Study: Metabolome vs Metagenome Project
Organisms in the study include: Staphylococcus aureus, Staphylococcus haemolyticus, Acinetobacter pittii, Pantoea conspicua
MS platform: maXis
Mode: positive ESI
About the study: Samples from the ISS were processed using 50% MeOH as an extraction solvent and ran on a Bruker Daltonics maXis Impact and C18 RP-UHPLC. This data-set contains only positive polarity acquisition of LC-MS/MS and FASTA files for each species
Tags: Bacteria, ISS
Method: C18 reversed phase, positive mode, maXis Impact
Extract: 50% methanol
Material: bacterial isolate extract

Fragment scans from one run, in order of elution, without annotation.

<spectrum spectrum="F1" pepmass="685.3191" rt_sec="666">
<mz>117.0626 137.0728 140.0395 175.0837 233.1242 293.0637 313.1197 389.1569 409.1739 438.6845 452.1838 487.2016 496.2173 505.2177 574.7538 583.2587 621.2768 633.2944 674.5057 683.2062 683.2883 683.6791</mz>
<RelativeIntensity>539 593 417 485 544 397 441 814 1000 770 402 417 417 505 490 691 574 397 466 466 534 412</RelativeIntensity>
</spectrum>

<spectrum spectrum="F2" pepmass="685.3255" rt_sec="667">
<mz>244.1176 313.1220 325.1459 371.1546 380.1516 380.6634 389.1539 390.1591 415.8343 438.1893 438.6830 447.1890 467.1989 467.7007 496.2187 505.2131 525.2311 545.2254 554.2330 562.8775 583.7414 612.2722 621.2841 628.5610 667.6666 679.2896</mz>
<RelativeIntensity>563 777 436 477 609 364 418 373 386 768 486 591 532 518 477 486 455 695 1000 418 705 377 400 386 436 500</RelativeIntensity>
</spectrum>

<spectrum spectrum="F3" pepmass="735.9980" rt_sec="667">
<mz>186.0901 260.9944 276.0970 335.3755 379.6537 380.1516 380.6785 393.7874 434.5297 437.1290 438.1857 460.2061 467.1871 467.7051 496.2019 518.4799 525.7331 538.2258 554.2470 554.3041 555.2357 652.0479 686.9803 687.3275 727.8301 730.3453 733.3189 735.9993</mz>
<RelativeIntensity>90 84 97 92 86 131 108 91 92 86 142 84 84 119 87 84 105 107 102 108 85 88 96 86 84 91 94 1000</RelativeIntensity>
</spectrum>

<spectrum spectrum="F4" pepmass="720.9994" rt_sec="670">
<mz>175.0932 194.9582 257.0779 344.1348 378.1636 380.1532 409.6864 415.8471 421.2084 438.1973 438.6994 443.8519 468.2999 474.5236 496.2164 518.2130 554.2529 562.2284 575.6778 603.2609 612.7859 613.2739 641.8060 699.8171 700.3152 708.4249 718.9207 720.9909</mz>
<RelativeIntensity>150 120 99 96 112 214 146 104 100 99 108 97 97 101 134 111 164 99 107 124 103 119 97 112 124 101 101 1000</RelativeIntensity>
</spectrum>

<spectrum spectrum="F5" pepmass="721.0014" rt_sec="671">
<mz>115.0510 157.0693 194.9597 199.0523 219.1175 315.1108 318.1384 362.8997 402.1674 429.1809 438.6806 460.1888 467.6943 518.2652 525.2317 554.2609 583.2613 608.2635 611.7736 662.9639 675.3039 677.3199 678.5568 679.3032 718.7101 719.0778 719.4976 721.0051</mz>
<RelativeIntensity>123 165 108 125 150 111 114 112 175 175 142 153 173 116 112 131 172 114 146 133 118 169 118 126 111 118 133 1000</RelativeIntensity>
</spectrum>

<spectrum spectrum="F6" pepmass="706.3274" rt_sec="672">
<mz>173.0797 331.1305 332.8113 342.1371 351.6923 387.8161 416.2035 417.6687 448.9986 489.8719 489.9423 493.5584 496.7213 512.5568 525.7266 533.4616 584.2777 604.2943 612.2735 641.2953 662.6159 686.6738 692.2427 698.3856 699.2967 702.5636 704.3205 706.3300</mz>
<RelativeIntensity>113 81 83 101 84 81 79 101 99 84 81 151 135 89 115 89 97 88 85 80 80 101 86 96 121 131 130 1000</RelativeIntensity>
</spectrum>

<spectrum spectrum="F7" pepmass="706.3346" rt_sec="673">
<mz>148.9613 168.0700 186.0858 380.6646 409.1693 429.1860 435.1835 438.1899 447.1875 458.2050 467.7174 496.2217 525.2302 545.2437 545.7497 554.2551 612.2763 613.2661 641.3004 642.3021 670.3133 699.3282 703.3134 703.5584 703.8010 703.8488 704.0750 706.3279</mz>
<RelativeIntensity>82 88 85 104 121 64 104 94 65 62 94 62 65 84 65 86 89 70 79 70 76 95 94 71 76 90 69 1000</RelativeIntensity>
</spectrum>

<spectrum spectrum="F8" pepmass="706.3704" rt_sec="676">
<mz>157.0779 175.1023 186.0901 233.1359 284.1450 380.6965 389.1903 409.7041 435.2156 439.2221 447.2281 458.2372 467.2307 474.9196 496.2472 545.7759 554.7944 563.2856 583.3014 614.9608 699.8550 703.3471 703.5974 703.7070 703.8466 704.2123 704.5983 706.3688</mz>
<RelativeIntensity>85 77 78 55 49 65 59 53 49 122 71 64 59 55 56 59 77 51 66 53 58 70 66 48 64 46 47 1000</RelativeIntensity>
</spectrum>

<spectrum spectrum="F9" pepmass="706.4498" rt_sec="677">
<mz>117.0866 186.1123 273.1874 313.1894 331.1908 342.1990 380.7239 389.2327 409.2495 415.9178 438.2691 438.7762 447.2745 468.2938 495.3026 503.2888 505.3153 506.3221 564.3618 583.3785 594.7236 612.3784 621.3970 679.4419 688.1802 703.4376 703.6821 706.4501</mz>
<RelativeIntensity>49 51 28 46 29 36 48 47 50 32 42 39 36 32 28 37 41 28 30 28 28 37 31 35 50 49 52 1000</RelativeIntensity>
</spectrum>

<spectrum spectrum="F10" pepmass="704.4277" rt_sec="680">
<mz>117.0795 292.3515 351.6921 352.6919 371.2091 380.7085 389.2150 415.8995 438.2415 439.2495 447.2545 466.7630 467.2607 467.3214 488.6501 496.2750 505.2880 525.2997 525.8005 583.3444 612.3633 660.0059 670.3997 679.3987 701.1244 701.6017 702.6641 702.9163</mz>
<RelativeIntensity>531 469 632 484 490 453 890 784 548 526 516 495 600 469 453 568 637 1000 811 653 695 458 611 579 589 647 606 632</RelativeIntensity>
</spectrum>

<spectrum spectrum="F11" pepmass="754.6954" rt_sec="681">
<mz>140.0414 179.0783 255.0231 299.1361 380.1747 424.1939 438.2315 467.2176 505.2366 511.7213 540.2441 568.2570 634.9613 635.6476 641.3049 649.6457 685.3339 705.9979 706.3502 706.6822 707.0144 713.3393 722.3288 729.1455 738.3418 751.3475 752.8823 754.6921</mz>
<RelativeIntensity>197 205 191 222 202 197 197 228 205 243 214 214 225 225 194 208 199 289 199 356 442 194 222 199 237 199 199 1000</RelativeIntensity>
</spectrum>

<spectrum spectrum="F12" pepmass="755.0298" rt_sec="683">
<mz>147.0743 186.0870 230.1105 288.3175 310.6627 338.1448 415.1830 425.8582 432.8394 441.0119 485.2431 496.7230 499.9601 510.7332 516.2438 531.2349 540.7422 551.2529 569.2722 634.3062 638.6137 641.2939 641.8225 707.3567 707.6710 740.0235 753.3297 755.0323</mz>
<RelativeIntensity>153 176 149 215 155 155 155 159 174 140 178 167 165 140 174 149 155 140 159 149 155 157 146 146 161 157 146 1000</RelativeIntensity>
</spectrum>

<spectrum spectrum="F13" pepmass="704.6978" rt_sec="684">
<mz>166.0608 175.0953 197.0950 247.7809 273.1322 366.1756 371.1819 373.1701 380.1706 389.1716 395.8439 409.1896 435.2053 442.5212 467.2244 468.2176 496.2263 496.2617 496.7442 525.7557 563.2645 587.5930 640.8052 670.3250 702.3362 702.5803 702.8498 703.0941</mz>
<RelativeIntensity>420 601 399 425 492 425 534 679 544 720 466 471 399 420 502 544 767 508 544 435 477 404 409 471 627 1000 881 430</RelativeIntensity>
</spectrum>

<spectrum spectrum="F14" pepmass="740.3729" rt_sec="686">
<mz>166.0938 197.8994 209.0961 213.0786 302.1600 323.2400 373.1591 381.1809 391.1963 396.8531 433.2159 439.7093 445.1949 447.2313 474.2320 488.7516 496.7380 537.2580 547.2513 583.2883 595.9518 605.7991 715.1541 715.8027 721.3495 723.3636 724.5884 740.3712</mz>
<RelativeIntensity>215 218 277 208 228 266 232 273 242 284 228 235 239 218 249 228 228 218 211 242 221 235 232 249 235 235 266 1000</RelativeIntensity>
</spectrum>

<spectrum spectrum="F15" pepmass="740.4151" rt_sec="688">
<mz>115.0598 186.0992 198.9493 226.9256 244.1299 313.1555 323.1588 332.8319 377.1773 380.1992 380.7063 390.2365 397.2060 402.8076 408.1954 409.8799 467.2485 474.9344 603.3353 641.8543 663.3541 679.3615 699.3934 700.4387 706.8769 708.1141 736.6477 740.4111</mz>
<RelativeIntensity>107 99 104 175 103 107 96 139 122 159 128 109 152 96 98 106 107 115 117 96 99 109 101 98 114 125 111 1000</RelativeIntensity>
</spectrum>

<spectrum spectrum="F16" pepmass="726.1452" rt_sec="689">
<mz>138.0932 139.0772 183.0956 187.1227 352.2071 379.7288 380.2277 391.9032 438.2807 467.2883 473.9601 495.7996 496.3120 503.0562 547.8578 554.8480 576.3984 583.8867 612.9223 640.9318 699.4622 709.8647 715.4830 724.0748 724.2291 724.3564 724.4692 726.1478</mz>
<RelativeIntensity>95 100 95 112 107 97 145 109 142 136 87 96 216 92 87 90 99 117 89 89 110 106 95 111 140 92 186 1000</RelativeIntensity>
</spectrum>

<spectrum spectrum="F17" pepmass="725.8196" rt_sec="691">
<mz>175.1301 244.1666 267.1795 278.9364 281.0053 283.6909 363.2209 364.2293 376.2511 380.2410 380.7474 389.2388 392.2464 409.7574 410.2519 438.2760 496.3246 504.3204 525.8372 563.3558 590.1118 621.4135 624.0814 625.7213 674.1885 719.9492 724.2447 725.8191</mz>
<RelativeIntensity>91 68 62 62 62 67 70 60 63 109 68 124 60 84 92 140 95 62 72 99 75 87 68 61 75 67 165 1000</RelativeIntensity>
</spectrum>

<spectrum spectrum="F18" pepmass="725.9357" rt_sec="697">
<mz>99.0934 117.1071 183.1455 244.2010 313.2400 322.2413 351.2722 380.3018 438.3506 439.3553 447.3571 467.3727 493.4026 505.4071 506.4190 517.0833 525.4310 525.9261 554.9536 563.4655 610.8412 686.8406 722.5750 723.9788 724.3694 725.9366</mz>
<RelativeIntensity>35 28 25 35 43 27 35 63 61 25 26 28 26 41 30 27 31 46 34 47 27 28 27 27 54 1000</RelativeIntensity>
</spectrum>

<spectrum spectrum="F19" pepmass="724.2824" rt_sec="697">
<mz>175.1598 186.1493 229.1861 233.2119 342.7805 351.7783 380.2959 389.3069 409.3233 417.3415 429.3468 437.3549 438.3541 447.3535 467.3848 495.9212 504.6902 525.4276 525.9305 556.7629 563.4617 583.9838 590.3546 612.5101 621.4993 661.8033 670.5495 704.0682</mz>
<RelativeIntensity>440 473 413 543 424 592 1000 522 554 413 462 478 641 690 712 440 429 821 473 429 560 641 505 576 750 424 527 598</RelativeIntensity>
</spectrum>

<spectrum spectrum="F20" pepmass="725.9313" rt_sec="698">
<mz>117.1092 175.1593 183.1396 206.1718 229.1854 233.2072 248.1940 389.3087 438.8610 447.3601 448.3619 455.0365 496.3976 497.4044 503.3936 505.4096 525.9172 603.4962 605.4758 680.5527 707.0761 707.3171 724.1081 724.1477 724.3494 725.9324</mz>
<RelativeIntensity>25 28 24 36 24 29 24 54 23 37 24 33 29 29 24 26 31 23 27 28 23 52 27 34 40 1000</RelativeIntensity>
</spectrum>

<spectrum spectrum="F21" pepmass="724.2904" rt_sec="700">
<mz>175.1558 233.2213 247.8711 379.8116 438.8603 439.3576 447.3625 458.3723 467.3770 467.8706 495.8896 496.4087 505.4117 525.4396 526.0908 558.7579 563.4797 583.4667 670.5551 679.5677 698.0779 707.3253 707.5732 707.8345 720.9315 721.8321 722.0052 722.1236</mz>
<RelativeIntensity>509 532 461 473 1000 681 580 538 805 787 515 757 503 503 497 467 497 515 586 538 467 461 781 503 550 627 586 580</RelativeIntensity>
</spectrum>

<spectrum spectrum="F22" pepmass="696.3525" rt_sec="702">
<mz>81.0521 134.1180 186.1626 216.9650 226.9970 255.1051 301.2562 313.2540 318.0721 329.6857 409.3567 438.3734 451.6834 466.7219 488.4135 489.4114 550.8171 554.4863 583.9921 621.5435 682.3557 692.7871 692.8227 692.8553 692.9808 693.3504 693.5973 696.3513</mz>
<RelativeIntensity>235 241 238 235 241 229 219 320 329 223 235 580 291 226 244 241 216 514 270 376 216 266 235 389 229 238 266 1000</RelativeIntensity>
</spectrum>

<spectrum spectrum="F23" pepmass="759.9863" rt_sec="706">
<mz>80.9613 118.1132 150.1023 157.1295 215.1174 344.7794 388.2961 393.3228 402.3440 428.9953 438.3663 479.7315 493.4068 525.8726 546.9373 547.4675 549.4462 553.4940 563.4637 574.4877 576.4734 612.5295 641.5405 701.5734 715.6295 718.6321 740.9796 759.9915</mz>
<RelativeIntensity>130 130 137 139 141 172 128 128 172 141 359 143 128 134 126 141 134 156 130 170 167 225 134 134 130 178 152 1000</RelativeIntensity>
</spectrum>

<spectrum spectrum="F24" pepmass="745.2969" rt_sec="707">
<mz>116.1362 124.1010 151.0465 157.1121 173.1854 175.1584 186.1538 212.1646 233.2173 305.9228 354.1767 380.3116 389.3168 429.3522 454.0337 457.3099 458.3777 467.3795 473.3833 496.9363 505.4522 525.4364 584.9922 627.5891 702.7794 725.5874 726.2975 745.2985</mz>
<RelativeIntensity>166 177 166 166 166 157 162 155 149 149 155 324 213 188 213 175 177 215 155 155 186 244 155 162 180 182 153 1000</RelativeIntensity>
</spectrum>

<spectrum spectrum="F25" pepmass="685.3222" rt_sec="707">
<mz>140.1007 157.1246 287.2414 293.2465 314.2688 343.2779 351.7862 380.3113 409.3362 438.3671 450.7059 453.1064 496.4115 505.4204 526.4254 552.1158 554.9644 569.4785 577.1185 621.5090 652.9824 678.2837 681.8160 681.9130 682.0885 682.3066 683.5018 685.3279</mz>
<RelativeIntensity>199 182 190 172 199 172 185 274 264 337 190 185 264 292 277 187 192 182 175 202 202 187 322 180 249 362 175 1000</RelativeIntensity>
</spectrum>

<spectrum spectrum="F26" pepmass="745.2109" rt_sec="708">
<mz>89.0605 117.0937 187.1384 206.1479 233.2103 245.1767 327.2432 343.2283 371.2418 380.2643 390.8212 400.7797 430.7465 449.0454 517.3839 525.8729 548.9479 583.4252 583.9089 610.0726 630.1260 670.4796 699.9944 737.5821 739.9866 742.4763 743.6971 745.2076</mz>
<RelativeIntensity>85 130 79 69 69 82 100 71 69 147 80 77 93 86 73 71 77 114 70 72 79 114 89 72 78 144 76 1000</RelativeIntensity>
</spectrum>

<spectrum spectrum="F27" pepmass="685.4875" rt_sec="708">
<mz>109.0774 168.1138 175.1243 278.7034 392.4696 409.2774 409.7881 438.3134 438.8088 450.3185 503.3472 524.7352 525.3684 525.8835 526.3805 554.3902 643.7725 670.4717 671.4837 672.5479 672.8495 679.4817 681.4829 681.7274 681.9879 683.4948 683.6898 685.4838</mz>
<RelativeIntensity>294 265 385 331 258 371 349 418 258 254 389 287 509 407 276 443 269 404 280 265 258 454 254 262 302 698 305 1000</RelativeIntensity>
</spectrum>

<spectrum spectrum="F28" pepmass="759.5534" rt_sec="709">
<mz>117.1034 151.0919 179.1273 213.0174 305.1876 315.1974 322.2208 323.0563 324.2473 344.2161 372.2613 373.7626 415.9605 467.3253 496.8454 518.8863 533.0376 628.7793 649.4494 670.4950 721.0042 721.8265 741.0523 743.4980 744.5253 748.8221 755.6369 759.5515</mz>
<RelativeIntensity>153 160 167 151 149 144 192 144 146 169 227 174 153 160 174 174 153 156 146 231 146 176 146 156 149 192 208 1000</RelativeIntensity>
</spectrum>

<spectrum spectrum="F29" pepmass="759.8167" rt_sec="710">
<mz>117.0852 186.1109 215.1355 226.9445 304.2261 364.2128 371.2228 373.2172 379.2128 437.2598 467.3019 508.9785 547.3224 551.3591 561.6806 583.3719 594.6826 603.3867 640.8868 670.4177 681.1145 692.9160 706.8997 710.7950 732.4536 743.7625 757.9662 759.8179</mz>
<RelativeIntensity>185 294 175 175 167 177 193 177 172 164 175 185 221 164 229 190 198 195 185 180 185 164 169 193 177 177 247 1000</RelativeIntensity>
</spectrum>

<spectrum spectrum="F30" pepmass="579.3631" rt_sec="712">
<mz>180.0420 184.1058 193.1092 194.0247 196.7869 215.0714 243.8951 249.0101 307.0898 310.1490 315.1580 327.2355 334.9980 347.2794 373.2353 389.3040 391.1655 423.1330 444.3289 446.1997 453.2246 487.0673 533.3964 551.2938 559.9532 576.4814 577.3992 579.3639</mz>
<RelativeIntensity>124 124 89 109 151 87 109 105 156 124 102 245 122 100 262 100 94 136 94 89 100 100 96 100 166 92 90 1000</RelativeIntensity>
</spectrum>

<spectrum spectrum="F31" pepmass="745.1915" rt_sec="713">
<mz>87.0474 118.0966 124.0879 157.1069 243.1600 279.3376 302.2114 342.2223 351.2175 380.2517 438.2957 447.3040 467.8199 516.3589 519.3448 525.3601 554.8845 612.6188 690.2134 691.8909 699.4780 722.1190 728.7583 737.5140 738.5151 740.5259 742.3502 745.1912</mz>
<RelativeIntensity>54 56 60 43 39 46 40 66 48 42 50 60 85 42 42 90 60 40 39 50 49 42 39 94 43 43 46 1000</RelativeIntensity>
</spectrum>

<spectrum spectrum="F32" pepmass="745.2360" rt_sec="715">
<mz>87.0618 177.1269 186.1343 195.0215 351.7474 371.2703 380.2729 389.2789 390.2808 409.8009 429.3120 438.3231 438.8196 467.3496 496.3743 496.8715 525.3904 563.4217 621.4550 632.6705 641.4826 692.7632 700.1764 716.7703 737.5703 739.9011 743.5455 745.2373</mz>
<RelativeIntensity>38 39 39 45 40 39 55 44 54 53 83 65 98 54 47 43 51 44 66 44 62 54 39 40 68 38 38 1000</RelativeIntensity>
</spectrum>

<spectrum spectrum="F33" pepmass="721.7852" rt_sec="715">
<mz>146.1003 273.2088 313.2314 331.2333 351.2582 371.2726 380.2779 396.9463 421.2952 438.3330 438.8269 455.0107 460.3369 467.3443 468.3605 511.4096 513.0428 545.3936 551.1023 612.9566 641.4867 685.2758 687.1809 703.7941 718.6530 718.7748 718.9008 721.7850</mz>
<RelativeIntensity>153 145 229 156 231 198 225 149 143 225 156 233 168 265 204 137 143 170 137 153 197 139 139 139 137 137 141 1000</RelativeIntensity>
</spectrum>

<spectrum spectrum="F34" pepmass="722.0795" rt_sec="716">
<mz>172.1357 181.0274 186.1492 244.1994 247.8578 322.7468 338.2617 341.0242 380.8044 409.3177 410.9821 429.2568 429.3364 467.3756 467.8831 468.6888 494.0241 505.4117 513.4283 583.4638 588.3757 612.4914 659.5035 700.0739 702.8128 718.3081 718.7344 722.0782</mz>
<RelativeIntensity>190 178 477 171 207 181 178 183 200 260 210 173 246 222 287 195 183 181 183 393 188 188 183 173 171 255 173 1000</RelativeIntensity>
</spectrum>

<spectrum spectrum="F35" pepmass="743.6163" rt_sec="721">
<mz>108.0981 186.1437 192.1507 195.8307 210.1437 233.2068 331.2592 351.3191 373.2816 379.2877 380.7968 387.2976 409.3226 415.9958 467.3650 467.8648 525.4152 539.6715 554.4549 554.9446 563.4512 583.9655 621.4879 658.6718 710.0677 729.5838 739.8404 741.3328</mz>
<RelativeIntensity>637 681 654 717 743 938 841 663 681 637 832 708 619 663 770 841 637 796 929 637 672 1000 964 646 761 654 787 628</RelativeIntensity>
</spectrum>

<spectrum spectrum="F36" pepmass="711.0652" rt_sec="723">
<mz>121.1227 146.1073 157.1162 177.1361 216.1863 286.8905 307.7466 322.7426 327.2674 358.0163 371.3146 380.8046 396.9654 410.3201 421.3195 455.3734 464.8059 467.3678 487.9008 496.3987 505.4009 513.4008 525.9224 670.5375 700.0470 707.3141 709.5590 711.0627</mz>
<RelativeIntensity>196 219 188 242 229 186 199 188 461 196 193 201 201 265 193 193 219 288 188 316 254 234 199 311 188 196 186 1000</RelativeIntensity>
</spectrum>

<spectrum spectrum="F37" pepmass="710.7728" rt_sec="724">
<mz>175.1500 201.1258 322.2318 325.7995 352.2482 373.2498 377.9490 380.2733 387.2776 409.9668 432.9501 435.9875 438.3264 468.3409 496.8625 566.6752 583.4287 612.4557 624.1315 631.4337 662.9953 674.2463 701.0944 707.2546 707.5173 707.7964 708.3403 710.7725</mz>
<RelativeIntensity>129 122 121 149 183 177 127 119 119 122 132 160 192 235 175 127 142 183 121 146 124 122 126 169 188 243 131 1000</RelativeIntensity>
</spectrum>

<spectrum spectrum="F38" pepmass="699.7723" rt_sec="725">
<mz>99.0877 124.0916 158.9763 178.1218 194.1364 272.1805 293.2215 342.2425 352.2556 380.2705 415.9715 438.8189 441.3211 496.3611 496.8718 525.0342 525.3770 536.0605 552.0764 555.3961 583.9277 641.5648 679.4985 685.2565 696.2655 696.5126 696.7715 697.3726</mz>
<RelativeIntensity>564 500 779 500 572 564 500 1000 507 543 514 507 529 943 536 614 686 579 500 522 772 543 657 579 793 529 700 564</RelativeIntensity>
</spectrum>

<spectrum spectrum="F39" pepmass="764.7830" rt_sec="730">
<mz>99.0710 101.0879 186.1043 215.1394 273.1544 301.1642 351.1948 380.2077 380.7012 407.0789 409.7342 438.2525 458.2620 488.2831 493.3034 495.2678 525.7878 549.3172 612.8503 657.8544 680.4042 713.3855 728.1682 728.4095 746.8950 759.0204 760.4505 764.7786</mz>
<RelativeIntensity>168 164 245 126 144 138 233 191 160 128 130 166 160 148 156 132 211 134 132 138 207 142 144 166 144 138 142 1000</RelativeIntensity>
</spectrum>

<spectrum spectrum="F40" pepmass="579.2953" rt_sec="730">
<mz>126.8857 140.0570 145.9808 179.0540 225.0536 226.9303 233.1591 234.0888 255.0459 287.0114 306.3470 327.1944 328.2097 343.2312 344.0788 367.1026 373.1920 420.0101 444.9893 494.1868 495.1418 503.2872 518.3374 533.2833 535.2085 558.6653 577.3051 579.2880</mz>
<RelativeIntensity>115 154 94 125 92 85 84 82 103 109 91 219 92 144 108 103 118 84 96 97 99 85 91 85 103 94 89 1000</RelativeIntensity>
</spectrum>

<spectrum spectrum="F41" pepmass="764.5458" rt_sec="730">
<mz>108.0835 115.0776 175.1428 233.2130 351.2282 352.2386 380.7711 383.2596 496.3445 505.3406 525.3837 583.9042 585.3799 606.7391 661.4918 700.4786 709.3721 728.5095 728.7919 737.5365 745.3445 745.5344 747.2181 747.5185 751.1140 757.5512 761.5212 764.5478</mz>
<RelativeIntensity>78 78 92 84 113 80 92 85 135 83 111 80 78 81 83 77 139 86 77 90 90 98 89 149 85 93 108 1000</RelativeIntensity>
</spectrum>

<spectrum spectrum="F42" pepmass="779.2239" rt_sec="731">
<mz>133.0914 243.1653 327.2240 355.2372 357.1056 379.2383 380.2584 380.2998 390.2694 402.2756 467.3332 493.3484 496.3447 496.8374 518.3729 531.6950 558.2289 576.8116 614.4316 625.4545 704.1347 744.0099 747.5316 764.5380 775.8202 776.0380 776.6233 779.2216</mz>
<RelativeIntensity>162 146 160 202 169 137 137 169 162 195 167 195 156 142 142 153 149 142 146 144 153 174 193 139 151 311 142 1000</RelativeIntensity>
</spectrum>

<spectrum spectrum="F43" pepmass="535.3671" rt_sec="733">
<mz>153.0798 155.0415 164.9465 199.0690 264.1004 271.1689 273.1505 274.9420 297.1355 299.1367 301.2240 301.2654 323.3605 327.2510 329.2463 330.1740 334.9996 351.1711 356.2898 365.1665 400.2887 433.3571 477.3270 479.2487 488.3658 489.3239 533.3970 535.3701</mz>
<RelativeIntensity>103 75 109 83 101 98 106 79 88 83 93 77 82 95 79 79 79 91 119 80 79 79 85 90 98 80 79 1000</RelativeIntensity>
</spectrum>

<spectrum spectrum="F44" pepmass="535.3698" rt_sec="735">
<mz>155.0477 158.0296 158.9832 172.0946 184.9930 197.1000 199.0249 199.0754 206.9981 215.1411 217.0743 217.1007 221.1441 231.0046 233.1184 253.1042 263.0650 266.3025 271.1812 274.7184 329.2286 401.2836 409.2275 491.3704 518.2573 533.3090 533.3605 535.3640</mz>
<RelativeIntensity>112 120 216 116 110 95 139 89 95 116 89 129 131 93 89 97 125 99 93 99 110 184 129 116 116 140 139 1000</RelativeIntensity>
</spectrum>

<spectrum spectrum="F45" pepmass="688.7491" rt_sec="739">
<mz>142.0903 157.1125 168.1260 186.1302 206.1474 215.1573 264.1786 273.6979 300.9653 322.7286 371.2661 377.9407 380.2615 409.2940 447.3193 467.0684 467.2790 469.3310 493.6905 498.0174 525.8865 554.8982 561.3760 674.4876 674.7329 685.2469 685.4934 688.7480</mz>
<RelativeIntensity>424 602 277 273 292 273 296 299 265 284 261 261 447 413 364 277 261 311 269 265 269 265 280 265 277 413 512 1000</RelativeIntensity>
</spectrum>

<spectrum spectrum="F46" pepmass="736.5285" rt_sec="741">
<mz>157.1110 173.1126 273.1957 331.2261 351.9200 358.2515 380.2592 435.3185 447.3076 453.3196 454.6539 460.3346 460.8253 493.0122 496.3904 512.3328 526.6962 554.8999 583.4241 697.1426 697.5101 700.0131 717.5474 721.9988 722.1002 724.4420 733.9437 736.5276</mz>
<RelativeIntensity>167 160 173 182 164 178 158 197 160 189 377 167 171 182 158 171 186 268 184 171 178 191 224 164 162 169 171 1000</RelativeIntensity>
</spectrum>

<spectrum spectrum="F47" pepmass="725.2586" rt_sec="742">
<mz>189.1460 249.0605 315.2073 330.2277 351.2454 389.2667 409.2743 494.0040 496.3508 513.3798 516.3659 532.0455 533.6746 554.3953 612.4136 613.4380 633.9324 640.4459 688.9852 690.0292 711.0118 721.7132 721.7548 721.9966 722.0923 722.2495 722.5144 725.2568</mz>
<RelativeIntensity>101 106 113 117 195 117 174 134 122 109 111 103 101 139 131 114 103 123 110 126 191 107 190 218 103 164 135 1000</RelativeIntensity>
</spectrum>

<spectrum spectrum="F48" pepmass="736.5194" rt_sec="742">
<mz>117.0978 157.1055 177.1222 268.1164 282.7071 357.9151 380.2586 409.2816 410.2840 419.1366 429.2975 435.2839 437.2812 467.8210 503.3130 503.3665 525.3715 525.8823 546.9084 548.3598 583.4111 612.4546 612.9393 699.4916 700.4918 721.5142 734.5178 736.5166</mz>
<RelativeIntensity>121 125 91 86 103 91 203 103 98 86 94 89 110 139 86 86 94 139 93 91 124 126 112 86 93 107 96 1000</RelativeIntensity>
</spectrum>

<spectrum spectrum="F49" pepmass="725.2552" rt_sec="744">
<mz>153.1043 197.1345 232.1202 329.2068 351.7296 352.2361 357.9032 409.2755 438.2997 449.3147 454.6737 487.3250 496.8326 533.6974 554.8762 612.9188 639.2887 684.5562 688.7183 711.0175 721.3477 721.7577 721.9944 722.0897 722.2428 722.4949 722.5101 725.2531</mz>
<RelativeIntensity>155 161 161 211 283 186 155 258 165 207 161 242 240 165 322 215 159 159 252 159 153 351 219 347 275 203 157 1000</RelativeIntensity>
</spectrum>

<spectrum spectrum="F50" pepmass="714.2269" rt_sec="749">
<mz>117.0894 135.0071 157.1062 195.0035 247.8262 327.2313 351.2132 380.2423 389.2547 409.2658 412.2729 438.2780 447.2952 451.2778 467.8015 487.3296 496.3357 519.3344 525.3450 537.5858 554.3721 641.4307 679.4404 710.7308 710.9848 711.2273 711.4397 714.2286</mz>
<RelativeIntensity>233 196 298 224 173 180 178 236 182 300 184 353 238 171 298 320 287 180 178 189 247 262 184 329 216 307 189 1000</RelativeIntensity>
</spectrum>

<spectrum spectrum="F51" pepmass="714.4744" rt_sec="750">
<mz>87.8795 117.0870 124.0886 186.1203 187.0656 322.1996 351.2224 372.2448 373.2207 379.2350 380.2471 396.2572 493.6586 496.3256 525.3410 526.3471 554.3784 612.4189 655.5938 682.7130 695.3198 699.2358 710.9609 711.2422 711.4260 711.4609 712.4298 714.4729</mz>
<RelativeIntensity>436 662 333 347 360 360 449 373 418 347 364 436 333 564 400 458 409 422 364 342 378 364 511 356 845 746 471 1000</RelativeIntensity>
</spectrum>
